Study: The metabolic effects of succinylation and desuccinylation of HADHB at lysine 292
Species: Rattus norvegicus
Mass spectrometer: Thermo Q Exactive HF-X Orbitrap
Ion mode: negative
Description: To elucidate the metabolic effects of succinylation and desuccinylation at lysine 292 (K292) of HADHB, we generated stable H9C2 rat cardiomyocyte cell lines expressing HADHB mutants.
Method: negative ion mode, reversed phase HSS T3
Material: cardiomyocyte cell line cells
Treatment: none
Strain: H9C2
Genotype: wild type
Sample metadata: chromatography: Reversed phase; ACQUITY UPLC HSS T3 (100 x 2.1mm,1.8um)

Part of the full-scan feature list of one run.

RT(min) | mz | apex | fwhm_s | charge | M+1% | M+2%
4.91 | 278.1430 | 1.5e6 | 4 | - | - | -
4.91 | 514.1683 | 1.4e6 | 4 | - | - | -
4.91 | 351.1116 | 1.0e6 | 10 | - | - | -
4.91 | 229.0490 | 6.3e5 | 7 | - | - | -
4.91 | 153.0910 | 6.0e5 | 10 | - | - | -
4.91 | 169.1222 | 5.9e5 | 17 | - | - | -
4.91 | 257.2387 | 5.2e5 | 16 | - | - | -
4.92 | 147.0439 | 6.3e6 | 5 | 1 | 9 | -
4.92 | 246.1699 | 5.5e6 | 4 | - | - | -
4.92 | 394.1323 | 2.9e6 | 7 | 1 | 27 | -
4.92 | 230.1218 | 1.7e6 | 5 | - | - | -
4.92 | 222.1254 | 1.2e6 | 4 | - | - | -
4.92 | 274.2012 | 1.2e6 | 3 | - | - | -
4.92 | 88.9869 | 5.0e5 | 48 | - | - | -
4.94 | 223.0179 | 1.7e6 | 33 | - | - | -
4.94 | 502.1123 | 8.9e5 | 5 | - | - | -
4.94 | 298.1659 | 6.7e5 | 3 | - | - | -
4.94 | 224.1218 | 6.4e5 | 4 | - | - | -
4.94 | 251.0918 | 5.8e5 | 13 | - | - | -
4.94 | 96.9758 | 5.8e5 | 20 | - | - | -
4.94 | 158.1257 | 5.5e5 | 26 | - | - | -
4.95 | 125.0597 | 1.0e6 | 6 | - | - | -
4.95 | 111.0439 | 7.4e5 | 15 | - | - | -
4.95 | 574.2230 | 6.6e5 | 7 | - | - | -
4.96 | 283.1367 | 3.9e6 | 4 | 1 | 16 | -
4.96 | 370.1676 | 2.5e6 | 4 | - | - | -
4.96 | 308.1634 | 1.5e6 | 3 | - | - | -
4.96 | 163.0917 | 1.2e6 | 10 | - | - | -
4.96 | 178.0863 | 9.6e5 | 4 | - | - | -
4.96 | 282.9660 | 9.3e5 | 12 | - | - | -
4.96 | 141.0547 | 6.3e5 | 21 | - | - | -
4.96 | 156.0658 | 5.8e5 | 55 | - | - | -
4.96 | 93.0335 | 5.3e5 | 28 | - | - | -
4.97 | 167.0704 | 2.0e6 | 5 | - | - | -
4.98 | 616.2928 | 1.8e6 | 8 | - | - | -
4.98 | 330.1744 | 1.4e6 | 6 | - | - | -
4.98 | 544.1765 | 1.1e6 | 4 | - | - | -
4.98 | 172.1417 | 8.7e5 | 31 | - | - | -
5.00 | 199.1329 | 6.6e6 | 5 | 1 | 12 | -
5.00 | 359.1651 | 1.6e6 | 5 | - | - | -
5.00 | 442.1630 | 9.9e5 | 10 | - | - | -
5.00 | 231.1235 | 8.5e5 | 11 | - | - | -
5.00 | 618.3021 | 7.4e5 | 10 | - | - | -
5.01 | 559.2341 | 1.3e6 | 10 | - | - | -
5.01 | 267.1600 | 6.9e5 | 15 | - | - | -
5.01 | 255.0764 | 6.3e5 | 7 | - | - | -
5.01 | 818.5821 | 6.3e5 | 7 | - | - | -
5.01 | 560.2292 | 5.5e5 | 5 | - | - | -
5.02 | 158.0602 | 2.2e6 | 15 | - | - | -
5.02 | 243.1238 | 1.0e6 | 5 | - | - | -
5.02 | 167.1064 | 8.3e5 | 9 | - | - | -
5.02 | 616.2359 | 7.6e5 | 10 | - | - | -
5.02 | 239.0902 | 6.4e5 | 11 | - | - | -
5.02 | 448.1585 | 6.0e5 | 5 | - | - | -
5.02 | 136.8617 | 5.9e5 | 24 | - | - | -
5.04 | 211.0966 | 1.5e6 | 10 | - | - | -
5.04 | 269.0878 | 1.3e6 | 10 | - | - | -
5.04 | 102.0267 | 6.9e5 | 67 | - | - | -
5.04 | 308.1498 | 6.6e5 | 5 | - | - | -
5.04 | 213.1491 | 6.3e5 | 17 | - | - | -
5.05 | 586.2410 | 2.5e6 | 5 | - | - | -
5.05 | 121.0382 | 8.1e5 | 11 | - | - | -
5.05 | 271.1548 | 5.6e5 | 8 | - | - | -
5.05 | 130.0806 | 5.4e5 | 8 | - | - | -
5.06 | 160.0519 | 5.0e6 | 5 | - | - | -
5.06 | 257.0584 | 3.8e6 | 4 | - | - | -
5.06 | 148.0156 | 3.4e6 | 4 | - | - | -
5.06 | 192.9444 | 2.7e6 | 5 | - | - | -
5.06 | 145.0860 | 1.2e6 | 12 | - | - | -
5.06 | 283.1546 | 1.2e6 | 5 | - | - | -
5.06 | 301.0694 | 1.2e6 | 11 | - | - | -
5.06 | 159.0444 | 1.2e6 | 4 | - | - | -
5.06 | 96.9653 | 1.1e6 | 8 | - | - | -
5.06 | 151.0505 | 1.1e6 | 7 | - | - | -
5.06 | 259.0549 | 1.1e6 | 5 | - | - | -
5.06 | 178.0263 | 9.6e5 | 4 | - | - | -
5.06 | 297.2424 | 8.9e5 | 75 | - | - | -
5.06 | 175.0389 | 8.0e5 | 4 | - | - | -
5.06 | 303.0842 | 7.3e5 | 5 | - | - | -
5.06 | 233.0942 | 6.8e5 | 8 | - | - | -
5.06 | 147.0290 | 6.5e5 | 74 | - | - | -
5.06 | 474.2267 | 5.3e5 | 15 | - | - | -
5.07 | 195.1015 | 5.6e6 | 5 | 1 | 11 | -
5.07 | 127.0756 | 4.4e6 | 6 | - | - | -
5.07 | 227.1289 | 3.8e6 | 7 | - | - | -
5.07 | 279.1214 | 3.0e6 | 8 | - | - | -
5.07 | 377.0360 | 1.7e6 | 13 | - | - | -
5.07 | 237.1110 | 1.3e6 | 4 | - | - | -
5.07 | 443.1691 | 1.0e6 | 5 | - | - | -
5.07 | 153.1276 | 1.0e6 | 5 | - | - | -
5.07 | 267.1226 | 9.5e5 | 13 | - | - | -
5.07 | 357.2219 | 9.2e5 | 4 | - | - | -
5.07 | 263.8770 | 7.9e5 | 4 | - | - | -
5.07 | 144.9604 | 7.9e5 | 4 | - | - | -
5.07 | 525.3488 | 7.8e5 | 4 | - | - | -
5.07 | 270.9552 | 6.8e5 | 7 | - | - | -
5.07 | 180.9889 | 6.0e5 | 13 | - | - | -
5.07 | 524.9289 | 5.4e5 | 21 | - | - | -
5.07 | 174.1206 | 5.1e5 | 3 | - | - | -
5.09 | 181.9731 | 4.5e6 | 6 | - | - | -
5.09 | 232.9746 | 2.2e6 | 101 | - | - | -
5.09 | 287.1505 | 1.4e6 | 5 | - | - | -
5.09 | 316.1582 | 1.0e6 | 5 | - | - | -
5.09 | 195.0650 | 9.6e5 | 7 | - | - | -
5.09 | 262.1706 | 9.1e5 | 4 | - | - | -
5.09 | 134.0058 | 6.5e5 | 5 | - | - | -
5.09 | 75.0077 | 6.2e5 | 29 | - | - | -
5.10 | 164.0167 | 2.5e6 | 4 | - | - | -
5.10 | 490.2230 | 1.4e6 | 3 | - | - | -
5.10 | 285.1704 | 6.7e5 | 14 | - | - | -
5.10 | 486.2246 | 5.2e5 | 6 | - | - | -
5.11 | 386.2107 | 5.6e6 | 5 | 1 | 25 | -
5.11 | 306.0769 | 4.2e6 | 7 | - | - | -
5.11 | 524.2452 | 4.0e6 | 4 | 1 | 29 | -
5.11 | 187.1335 | 2.3e6 | 5 | - | - | -
5.11 | 345.1465 | 1.6e6 | 7 | - | - | -
5.11 | 502.1121 | 1.2e6 | 3 | - | - | -
5.11 | 191.0709 | 8.3e5 | 14 | - | - | -
5.11 | 87.0439 | 8.1e5 | 13 | - | - | -
5.11 | 146.9649 | 6.0e5 | 64 | - | - | -
5.12 | 154.9894 | 3.9e6 | 4 | - | - | -
5.12 | 345.1500 | 1.7e6 | 4 | - | - | -
5.12 | 253.0529 | 1.7e6 | 4 | - | - | -
5.12 | 297.4429 | 8.3e5 | 19 | - | - | -
5.12 | 308.9573 | 7.7e5 | 6 | - | - | -
5.12 | 313.1110 | 7.6e5 | 16 | - | - | -
5.12 | 193.0323 | 7.4e5 | 4 | - | - | -
5.12 | 242.0794 | 6.0e5 | 10 | - | - | -
5.12 | 606.0749 | 5.8e5 | 33 | - | - | -
5.12 | 614.2209 | 5.7e5 | 4 | - | - | -
5.12 | 198.0319 | 5.3e5 | 5 | - | - | -
5.13 | 139.0753 | 2.3e6 | 5 | - | - | -
5.13 | 293.0965 | 1.4e6 | 4 | - | - | -
5.13 | 98.0237 | 7.3e5 | 73 | - | - | -
5.13 | 318.5897 | 5.5e5 | 6 | - | - | -
5.15 | 149.0596 | 6.1e6 | 6 | 1 | 12 | -
5.15 | 217.0022 | 3.2e6 | 97 | - | - | -
5.15 | 265.1071 | 2.9e6 | 6 | - | - | -
5.15 | 638.1874 | 7.2e5 | 10 | - | - | -
5.15 | 379.0435 | 7.1e5 | 5 | - | - | -
5.15 | 140.0343 | 5.0e5 | 17 | - | - | -
5.16 | 570.1967 | 9.4e5 | 8 | - | - | -
5.16 | 151.0757 | 7.3e5 | 5 | - | - | -
5.16 | 212.9270 | 5.9e5 | 25 | - | - | -
5.17 | 362.1613 | 3.5e6 | 4 | - | - | -
5.17 | 508.1763 | 1.1e6 | 5 | - | - | -
5.17 | 514.2806 | 8.6e5 | 4 | - | - | -
5.17 | 257.1756 | 7.5e5 | 5 | - | - | -
5.17 | 254.0302 | 6.9e5 | 5 | - | - | -
5.17 | 176.0918 | 6.7e5 | 28 | - | - | -
5.17 | 792.5680 | 5.0e5 | 9 | - | - | -
5.17 | 297.1339 | 5.0e5 | 10 | - | - | -
5.18 | 324.1794 | 4.0e6 | 4 | - | - | -
5.18 | 340.1527 | 4.0e6 | 4 | - | - | -
5.18 | 300.1351 | 3.0e6 | 4 | - | - | -
5.18 | 264.1572 | 2.7e6 | 4 | - | - | -
5.18 | 225.1484 | 2.0e6 | 4 | - | - | -
5.18 | 362.1355 | 1.4e6 | 3 | - | - | -
5.18 | 302.1309 | 9.2e5 | 4 | - | - | -
5.18 | 161.0353 | 7.4e5 | 6 | - | - | -
5.18 | 203.0736 | 6.8e5 | 4 | - | - | -
5.18 | 243.1601 | 6.7e5 | 11 | - | - | -
5.18 | 526.2548 | 5.9e5 | 4 | - | - | -
5.18 | 119.0490 | 5.6e5 | 7 | - | - | -
5.18 | 182.0449 | 5.1e5 | 6 | - | - | -
5.20 | 336.1272 | 2.2e6 | 8 | 1 | 18 | -
5.20 | 247.0969 | 1.7e6 | 7 | - | - | -
5.20 | 379.1311 | 1.0e6 | 3 | - | - | -
5.20 | 235.1336 | 8.6e5 | 11 | - | - | -
5.20 | 273.1708 | 5.4e5 | 8 | - | - | -
5.20 | 162.8927 | 5.1e5 | 25 | - | - | -
5.21 | 590.2006 | 1.8e6 | 11 | 1 | 36 | -
5.21 | 283.1162 | 8.6e5 | 4 | - | - | -
5.21 | 269.1755 | 6.1e5 | 11 | - | - | -
5.21 | 147.0446 | 6.0e5 | 8 | - | - | -
5.22 | 201.1489 | 2.5e6 | 4 | 1 | 15 | -
5.22 | 255.0698 | 1.8e6 | 4 | - | - | -
5.22 | 343.2123 | 7.9e5 | 7 | - | - | -
5.23 | 450.1716 | 5.3e6 | 4 | 1 | 14 | -
5.23 | 401.0858 | 4.7e6 | 4 | 1 | 21 | -
5.23 | 271.1179 | 1.1e6 | 7 | - | - | -
5.23 | 159.0291 | 7.3e5 | 73 | - | - | -
5.23 | 509.2841 | 6.3e5 | 10 | - | - | -
5.23 | 271.1547 | 5.4e5 | 38 | - | - | -
5.23 | 289.0096 | 5.4e5 | 12 | - | - | -
5.25 | 227.1290 | 6.1e6 | 6 | 1 | 13 | -
5.25 | 221.1179 | 8.9e5 | 7 | - | - | -
5.25 | 201.0245 | 6.9e5 | 59 | - | - | -
5.26 | 225.1124 | 2.3e6 | 8 | - | - | -
5.26 | 155.0009 | 2.3e6 | 73 | - | - | -
5.26 | 183.1383 | 1.5e6 | 4 | - | - | -
5.26 | 219.0655 | 1.3e6 | 5 | - | - | -
5.26 | 580.2123 | 1.0e6 | 4 | - | - | -
5.26 | 339.1811 | 1.0e6 | 15 | - | - | -
5.26 | 210.9300 | 9.6e5 | 73 | - | - | -
5.26 | 261.1152 | 5.9e5 | 14 | - | - | -
5.27 | 224.0279 | 2.2e6 | 5 | - | - | -
5.27 | 165.0544 | 1.9e6 | 5 | - | - | -
5.27 | 225.0246 | 1.8e6 | 4 | - | - | -
5.27 | 255.0548 | 1.4e6 | 4 | - | - | -
5.27 | 292.1581 | 1.3e6 | 4 | - | - | -
5.28 | 329.2326 | 3.6e6 | 10 | - | - | -
5.28 | 410.1627 | 1.0e6 | 8 | - | - | -
5.28 | 241.1079 | 8.7e5 | 6 | - | - | -
5.28 | 290.1246 | 6.9e5 | 4 | - | - | -
5.30 | 557.2164 | 3.0e6 | 4 | - | - | -
5.30 | 267.1602 | 2.8e6 | 4 | - | - | -
5.30 | 309.1002 | 1.5e6 | 14 | - | - | -
5.30 | 344.1888 | 1.2e6 | 4 | - | - | -
5.30 | 290.1961 | 1.1e6 | 4 | - | - | -
5.30 | 207.0657 | 1.0e6 | 6 | - | - | -
5.30 | 144.9907 | 6.4e5 | 37 | - | - | -
5.30 | 378.9925 | 6.2e5 | 20 | - | - | -
5.30 | 153.0910 | 5.0e5 | 19 | - | - | -
5.31 | 338.1784 | 4.8e6 | 9 | - | - | -
5.31 | 171.9794 | 3.5e6 | 4 | - | - | -
5.31 | 94.9241 | 2.1e6 | 37 | - | - | -
5.31 | 207.0191 | 1.9e6 | 4 | - | - | -
5.31 | 173.9771 | 1.1e6 | 4 | - | - | -
5.31 | 269.0193 | 6.8e5 | 5 | - | - | -
5.31 | 792.5800 | 5.4e5 | 5 | - | - | -
5.32 | 301.0048 | 1.7e6 | 4 | - | - | -
5.32 | 223.0972 | 6.7e5 | 8 | - | - | -
5.32 | 434.1304 | 6.5e5 | 57 | - | - | -
5.33 | 548.2058 | 6.4e6 | 4 | 1 | 19 | -
5.33 | 159.0443 | 2.2e6 | 4 | - | - | -
5.33 | 443.1703 | 7.8e5 | 3 | - | - | -
5.33 | 131.5545 | 7.1e5 | 4 | - | - | -
5.33 | 341.1240 | 6.2e5 | 4 | - | - | -
5.33 | 242.1906 | 5.0e5 | 10 | - | - | -
5.35 | 187.1335 | 5.0e6 | 4 | 1 | 12 | -
5.35 | 245.0789 | 2.4e6 | 4 | - | - | -
5.35 | 265.1094 | 2.3e6 | 10 | - | - | -
5.35 | 251.0938 | 2.0e6 | 7 | - | - | -
5.35 | 127.1118 | 1.1e6 | 5 | - | - | -
5.35 | 221.0348 | 6.5e5 | 3 | - | - | -
5.35 | 193.0861 | 5.6e5 | 7 | - | - | -
5.35 | 126.0547 | 5.1e5 | 6 | - | - | -
5.36 | 345.0466 | 4.8e6 | 16 | 1 | 23 | -
5.36 | 239.1284 | 2.5e6 | 5 | - | - | -
5.36 | 488.2443 | 2.5e6 | 7 | 1 | 21 | -
5.36 | 247.0970 | 2.1e6 | 4 | - | - | -
5.36 | 273.1273 | 1.5e6 | 10 | - | - | -
5.36 | 326.1408 | 1.2e6 | 10 | - | - | -
5.36 | 119.0853 | 9.7e5 | 4 | - | - | -
5.36 | 168.0295 | 9.3e5 | 4 | - | - | -
5.36 | 426.1589 | 8.1e5 | 7 | - | - | -
5.36 | 195.1382 | 8.0e5 | 8 | - | - | -
5.36 | 330.2353 | 7.0e5 | 10 | - | - | -
5.36 | 386.2118 | 5.7e5 | 4 | - | - | -
5.37 | 207.1390 | 2.8e6 | 5 | - | - | -
5.37 | 285.1262 | 2.7e6 | 14 | 1 | 18 | -
5.37 | 117.0546 | 1.1e6 | 79 | - | - | -
5.37 | 196.8940 | 9.7e5 | 50 | - | - | -
5.37 | 280.1132 | 8.0e5 | 6 | - | - | -
5.37 | 196.0249 | 7.7e5 | 4 | - | - | -
5.38 | 304.1546 | 3.3e6 | 4 | - | - | -
5.38 | 261.1127 | 2.7e6 | 4 | - | - | -
5.38 | 179.0697 | 2.2e6 | 5 | - | - | -
5.38 | 233.1171 | 1.0e6 | 6 | - | - | -
5.38 | 215.1069 | 8.7e5 | 5 | - | - | -
5.38 | 189.1126 | 8.6e5 | 5 | - | - | -
5.38 | 297.1705 | 7.7e5 | 14 | - | - | -
5.38 | 209.0664 | 7.5e5 | 16 | - | - | -
5.38 | 489.2127 | 7.5e5 | 12 | - | - | -
5.38 | 373.1292 | 7.3e5 | 7 | - | - | -
5.38 | 311.1811 | 6.9e5 | 6 | - | - | -
5.38 | 127.0138 | 5.6e5 | 13 | - | - | -
5.38 | 141.0548 | 5.5e5 | 47 | - | - | -
5.38 | 170.0444 | 5.1e5 | 32 | - | - | -
5.38 | 302.0954 | 5.1e5 | 7 | - | - | -
5.40 | 272.0885 | 5.0e6 | 7 | 1 | 10 | -
5.40 | 394.1320 | 2.9e6 | 5 | 1 | 22 | -
5.40 | 217.1432 | 1.5e6 | 4 | - | - | -
5.40 | 257.1386 | 1.0e6 | 9 | - | - | -
5.40 | 578.1949 | 9.0e5 | 4 | - | - | -
5.40 | 141.0702 | 8.9e5 | 4 | - | - | -
5.40 | 230.1184 | 6.1e5 | 4 | - | - | -
5.40 | 223.0180 | 5.7e5 | 5 | - | - | -
5.41 | 298.9933 | 2.3e6 | 4 | - | - | -
5.41 | 163.1118 | 8.7e5 | 6 | - | - | -
5.41 | 235.1450 | 6.9e5 | 11 | - | - | -
5.41 | 330.1741 | 5.8e5 | 6 | - | - | -
5.41 | 360.0294 | 5.6e5 | 3 | - | - | -
5.42 | 269.1398 | 2.5e6 | 5 | - | - | -
5.42 | 179.1072 | 1.7e6 | 4 | - | - | -
5.42 | 509.2901 | 8.5e5 | 5 | - | - | -
5.42 | 253.0537 | 7.2e5 | 4 | - | - | -
5.42 | 181.0859 | 5.7e5 | 22 | - | - | -
5.42 | 437.2658 | 5.4e5 | 10 | - | - | -
5.42 | 474.6873 | 5.2e5 | 6 | - | - | -
5.42 | 309.1700 | 5.0e5 | 9 | - | - | -
5.43 | 223.0281 | 6.0e6 | 5 | - | - | -
5.43 | 340.1585 | 4.3e6 | 4 | 1 | 20 | -
5.43 | 209.0845 | 1.6e6 | 14 | - | - | -
5.43 | 277.1445 | 1.3e6 | 4 | - | - | -
5.43 | 253.1270 | 1.3e6 | 4 | - | - | -
5.43 | 88.0030 | 8.5e5 | 63 | - | - | -
5.43 | 225.0251 | 7.9e5 | 7 | - | - | -
5.43 | 174.8861 | 5.6e5 | 29 | - | - | -
5.43 | 328.1578 | 5.1e5 | 4 | - | - | -
5.45 | 285.0256 | 1.1e6 | 4 | - | - | -
5.45 | 431.2279 | 9.5e5 | 4 | - | - | -
5.45 | 320.1853 | 8.9e5 | 4 | - | - | -
5.45 | 239.0375 | 8.2e5 | 5 | - | - | -
5.45 | 353.1973 | 5.8e5 | 4 | - | - | -
5.46 | 144.9907 | 6.0e5 | 30 | - | - | -
5.47 | 447.2805 | 5.6e6 | 4 | 1 | 35 | 37
5.47 | 209.1181 | 2.8e6 | 9 | - | - | -
5.47 | 509.2846 | 2.8e6 | 7 | 1 | 40 | -
5.47 | 471.3251 | 2.6e6 | 4 | 1 | 31 | -
5.47 | 528.2958 | 1.3e6 | 3 | - | - | -
5.47 | 443.1696 | 1.1e6 | 4 | - | - | -
5.47 | 234.1120 | 9.5e5 | 4 | - | - | -
5.47 | 469.2612 | 9.0e5 | 3 | - | - | -
5.47 | 619.2853 | 7.5e5 | 31 | - | - | -
5.47 | 129.0373 | 7.1e5 | 74 | - | - | -
5.47 | 202.1071 | 6.5e5 | 4 | - | - | -
5.47 | 112.0392 | 5.9e5 | 29 | - | - | -
5.47 | 280.1365 | 5.2e5 | 14 | - | - | -
5.48 | 590.2003 | 5.3e6 | 4 | 1 | 24 | -
5.48 | 143.0491 | 2.4e6 | 5 | - | - | -
5.48 | 180.0295 | 1.2e6 | 8 | - | - | -
5.48 | 324.2181 | 9.1e5 | 5 | - | - | -
5.48 | 494.3117 | 7.9e5 | 3 | - | - | -
5.50 | 173.1170 | 5.2e6 | 6 | 1 | 11 | -
5.50 | 602.3114 | 2.1e6 | 13 | 1 | 34 | -
5.50 | 188.1365 | 5.7e5 | 6 | - | - | -
5.50 | 375.1839 | 5.4e5 | 4 | - | - | -
5.51 | 263.1285 | 5.8e6 | 4 | - | - | -
5.51 | 359.1652 | 3.0e6 | 7 | 1 | 19 | -
5.51 | 405.1037 | 1.3e6 | 6 | - | - | -
5.51 | 219.1388 | 6.0e5 | 5 | - | - | -
5.52 | 165.0909 | 3.2e6 | 5 | - | - | -
5.52 | 211.0953 | 1.7e6 | 5 | - | - | -
5.53 | 155.1065 | 3.2e6 | 5 | - | - | -
5.53 | 256.1911 | 2.8e6 | 4 | - | - | -
5.53 | 326.1094 | 8.7e5 | 75 | - | - | -
5.53 | 315.1260 | 8.1e5 | 14 | - | - | -
5.53 | 347.0992 | 7.9e5 | 15 | - | - | -
5.53 | 195.0650 | 6.0e5 | 4 | - | - | -
5.55 | 291.1236 | 4.8e6 | 5 | 1 | 23 | -
5.55 | 588.1883 | 1.4e6 | 5 | - | - | -
5.55 | 359.0886 | 1.1e6 | 3 | - | - | -
5.55 | 846.6117 | 6.2e5 | 14 | - | - | -
5.55 | 464.1880 | 5.4e5 | 4 | - | - | -
5.55 | 162.8927 | 5.1e5 | 21 | - | - | -
5.56 | 207.0654 | 4.0e6 | 4 | - | - | -
5.56 | 297.0884 | 4.0e6 | 4 | - | - | -
5.56 | 234.9755 | 3.8e6 | 65 | - | - | -
5.56 | 125.0232 | 2.9e6 | 5 | - | - | -
5.56 | 336.1274 | 2.5e6 | 4 | - | - | -
5.56 | 325.1659 | 2.3e6 | 4 | - | - | -
5.56 | 191.1066 | 2.2e6 | 4 | - | - | -
5.56 | 343.1148 | 1.9e6 | 4 | - | - | -
5.56 | 301.1645 | 1.3e6 | 5 | - | - | -
5.56 | 299.0848 | 1.3e6 | 3 | - | - | -
5.56 | 267.1228 | 9.0e5 | 8 | - | - | -
5.56 | 792.5680 | 9.0e5 | 17 | - | - | -
5.56 | 319.0707 | 6.8e5 | 6 | - | - | -
5.56 | 151.0755 | 6.3e5 | 8 | - | - | -
5.56 | 116.0422 | 5.3e5 | 10 | - | - | -
5.57 | 308.1985 | 9.7e5 | 4 | - | - | -
5.57 | 305.1395 | 7.2e5 | 6 | - | - | -
5.57 | 219.1043 | 5.8e5 | 14 | - | - | -
5.58 | 327.2172 | 6.0e6 | 7 | 1 | 20 | -
5.58 | 206.1171 | 1.2e6 | 3 | - | - | -
5.58 | 323.1489 | 1.0e6 | 4 | - | - | -
5.58 | 123.0803 | 7.0e5 | 5 | - | - | -
5.58 | 205.0863 | 6.5e5 | 15 | - | - | -
5.58 | 363.1948 | 6.4e5 | 4 | - | - | -
5.58 | 130.0806 | 5.1e5 | 7 | - | - | -
5.60 | 179.0699 | 3.1e6 | 5 | - | - | -
5.60 | 315.0569 | 2.2e6 | 4 | - | - | -
5.60 | 287.2233 | 2.1e6 | 11 | - | - | -
5.60 | 351.0338 | 1.4e6 | 4 | - | - | -
5.60 | 526.2933 | 1.2e6 | 21 | - | - | -
5.60 | 789.6061 | 7.7e5 | 14 | - | - | -
5.60 | 508.3415 | 6.9e5 | 19 | - | - | -
5.60 | 112.9981 | 6.8e5 | 21 | - | - | -
5.61 | 227.1290 | 2.6e6 | 6 | - | - | -
5.61 | 764.5338 | 1.0e6 | 3 | - | - | -
5.62 | 215.1642 | 3.2e6 | 5 | 1 | 14 | -
5.62 | 197.0601 | 2.3e6 | 4 | - | - | -
5.62 | 225.0598 | 2.1e6 | 7 | - | - | -
5.62 | 305.0822 | 1.1e6 | 7 | - | - | -
5.62 | 327.1819 | 9.4e5 | 3 | - | - | -
5.62 | 293.1397 | 7.5e5 | 7 | - | - | -
5.62 | 416.2477 | 6.4e5 | 13 | - | - | -
5.63 | 193.1228 | 8.4e5 | 6 | - | - | -
5.63 | 152.0018 | 5.1e5 | 44 | - | - | -
5.65 | 231.1027 | 2.0e6 | 7 | - | - | -
5.65 | 221.1176 | 1.5e6 | 5 | - | - | -
5.65 | 273.1516 | 7.7e5 | 4 | - | - | -
5.65 | 297.1324 | 6.9e5 | 6 | - | - | -
5.65 | 203.0730 | 5.9e5 | 8 | - | - | -
5.66 | 373.0434 | 2.1e6 | 10 | - | - | -
5.66 | 125.0961 | 2.1e6 | 4 | - | - | -
5.66 | 299.0259 | 1.8e6 | 20 | 1 | 24 | -
5.66 | 207.1020 | 1.8e6 | 6 | - | - | -
